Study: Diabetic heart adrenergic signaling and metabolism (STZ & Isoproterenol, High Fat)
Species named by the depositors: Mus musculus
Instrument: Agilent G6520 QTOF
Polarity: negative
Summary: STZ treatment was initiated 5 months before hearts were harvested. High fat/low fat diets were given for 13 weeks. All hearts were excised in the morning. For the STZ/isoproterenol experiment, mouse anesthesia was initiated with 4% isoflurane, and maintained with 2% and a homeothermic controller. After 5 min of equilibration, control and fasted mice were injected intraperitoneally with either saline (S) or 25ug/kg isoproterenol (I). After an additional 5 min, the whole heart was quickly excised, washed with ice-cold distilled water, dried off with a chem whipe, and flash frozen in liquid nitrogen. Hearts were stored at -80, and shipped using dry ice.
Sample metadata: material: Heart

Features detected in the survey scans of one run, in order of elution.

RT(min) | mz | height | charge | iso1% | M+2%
15.51 | 477.284 | 9.1e2 | - | - | -
15.51 | 406.251 | 7.5e2 | - | - | -
15.53 | 297.826 | 1.0e3 | - | - | -
15.54 | 272.888 | 1.5e3 | - | - | -
15.54 | 465.250 | 8.0e2 | - | - | -
15.54 | 162.841 | 7.7e2 | - | - | -
15.56 | 435.283 | 1.6e3 | - | - | -
15.56 | 416.271 | 1.2e3 | - | - | -
15.56 | 388.134 | 1.0e3 | - | - | -
15.56 | 445.263 | 9.1e2 | - | - | -
15.56 | 253.014 | 7.7e2 | - | - | -
15.58 | 250.983 | 1.3e3 | - | - | -
15.59 | 491.265 | 1.1e3 | - | - | -
15.59 | 418.244 | 7.9e2 | - | - | -
15.59 | 499.273 | 7.1e2 | - | - | -
15.61 | 490.297 | 1.0e3 | - | - | -
15.63 | 472.250 | 8.7e2 | - | - | -
15.64 | 259.923 | 7.5e2 | - | - | -
15.66 | 476.335 | 1.2e3 | - | - | -
15.66 | 491.274 | 1.1e3 | - | - | -
15.66 | 329.092 | 8.1e2 | - | - | -
15.66 | 591.336 | 7.4e2 | - | - | -
15.66 | 532.316 | 7.3e2 | - | - | -
15.68 | 219.846 | 9.0e2 | - | - | -
15.68 | 431.280 | 7.4e2 | - | - | -
15.69 | 364.239 | 1.0e3 | - | - | -
15.69 | 141.018 | 8.4e2 | - | - | -
15.69 | 253.012 | 7.5e2 | - | - | -
15.69 | 565.318 | 7.1e2 | - | - | -
15.69 | 492.317 | 7.0e2 | - | - | -
15.71 | 161.843 | 1.3e3 | - | - | -
15.71 | 513.299 | 9.1e2 | - | - | -
15.71 | 331.100 | 7.6e2 | - | - | -
15.71 | 318.151 | 7.4e2 | - | - | -
15.71 | 474.272 | 7.2e2 | - | - | -
15.73 | 991.953 | 8.8e2 | - | - | -
15.73 | 432.272 | 7.8e2 | - | - | -
15.73 | 474.263 | 7.1e2 | - | - | -
15.74 | 336.900 | 1.7e3 | - | - | -
15.74 | 195.908 | 1.0e3 | - | - | -
15.76 | 159.847 | 1.6e3 | - | - | -
15.76 | 188.941 | 8.0e2 | - | - | -
15.78 | 673.361 | 1.2e3 | - | - | -
15.78 | 465.259 | 8.2e2 | - | - | -
15.78 | 502.274 | 7.9e2 | - | - | -
15.78 | 293.892 | 7.8e2 | - | - | -
15.78 | 365.228 | 7.7e2 | - | - | -
15.79 | 249.039 | 1.6e3 | - | - | -
15.79 | 448.275 | 1.1e3 | - | - | -
15.79 | 174.058 | 7.3e2 | - | - | -
15.81 | 255.825 | 7.7e2 | - | - | -
15.83 | 233.046 | 1.3e3 | - | - | -
15.83 | 517.284 | 1.0e3 | - | - | -
15.84 | 513.292 | 1.0e3 | - | - | -
15.84 | 582.369 | 9.0e2 | - | - | -
15.84 | 168.838 | 7.8e2 | - | - | -
15.84 | 177.039 | 7.5e2 | - | - | -
15.84 | 120.038 | 7.5e2 | - | - | -
15.88 | 450.305 | 1.2e3 | - | - | -
15.89 | 176.047 | 1.5e3 | - | - | -
15.89 | 257.927 | 1.1e3 | - | - | -
15.89 | 365.231 | 8.4e2 | - | - | -
15.89 | 1005.010 | 7.0e2 | - | - | -
15.91 | 490.297 | 1.1e3 | - | - | -
15.93 | 432.265 | 8.6e2 | - | - | -
15.93 | 531.298 | 7.7e2 | - | - | -
15.94 | 459.308 | 1.4e3 | - | - | -
15.94 | 294.893 | 8.0e2 | - | - | -
15.94 | 253.021 | 7.5e2 | - | - | -
15.96 | 278.156 | 9.2e2 | - | - | -
15.99 | 250.983 | 1.1e3 | - | - | -
15.99 | 475.294 | 1.1e3 | - | - | -
15.99 | 257.925 | 1.1e3 | - | - | -
15.99 | 472.249 | 9.7e2 | - | - | -
15.99 | 432.271 | 9.2e2 | - | - | -
15.99 | 196.994 | 8.7e2 | - | - | -
16.01 | 289.910 | 1.2e3 | - | - | -
16.01 | 499.283 | 8.4e2 | - | - | -
16.01 | 671.337 | 7.7e2 | - | - | -
16.01 | 485.270 | 7.2e2 | - | - | -
16.02 | 209.936 | 1.3e3 | - | - | -
16.02 | 472.256 | 8.9e2 | - | - | -
16.02 | 938.998 | 8.4e2 | - | - | -
16.02 | 517.287 | 8.3e2 | - | - | -
16.02 | 532.319 | 7.2e2 | - | - | -
16.04 | 477.274 | 1.1e3 | - | - | -
16.04 | 419.278 | 7.9e2 | - | - | -
16.04 | 419.211 | 7.3e2 | - | - | -
16.06 | 505.282 | 1.1e3 | - | - | -
16.06 | 290.908 | 9.4e2 | - | - | -
16.06 | 275.108 | 8.7e2 | - | - | -
16.06 | 294.890 | 7.4e2 | - | - | -
16.07 | 176.900 | 1.1e3 | - | - | -
16.07 | 170.835 | 7.9e2 | - | - | -
16.09 | 233.047 | 1.2e3 | - | - | -
16.09 | 513.296 | 1.1e3 | - | - | -
16.09 | 519.114 | 7.9e2 | - | - | -
16.12 | 336.902 | 1.1e3 | - | - | -
16.12 | 278.155 | 9.5e2 | - | - | -
16.12 | 317.099 | 8.8e2 | - | - | -
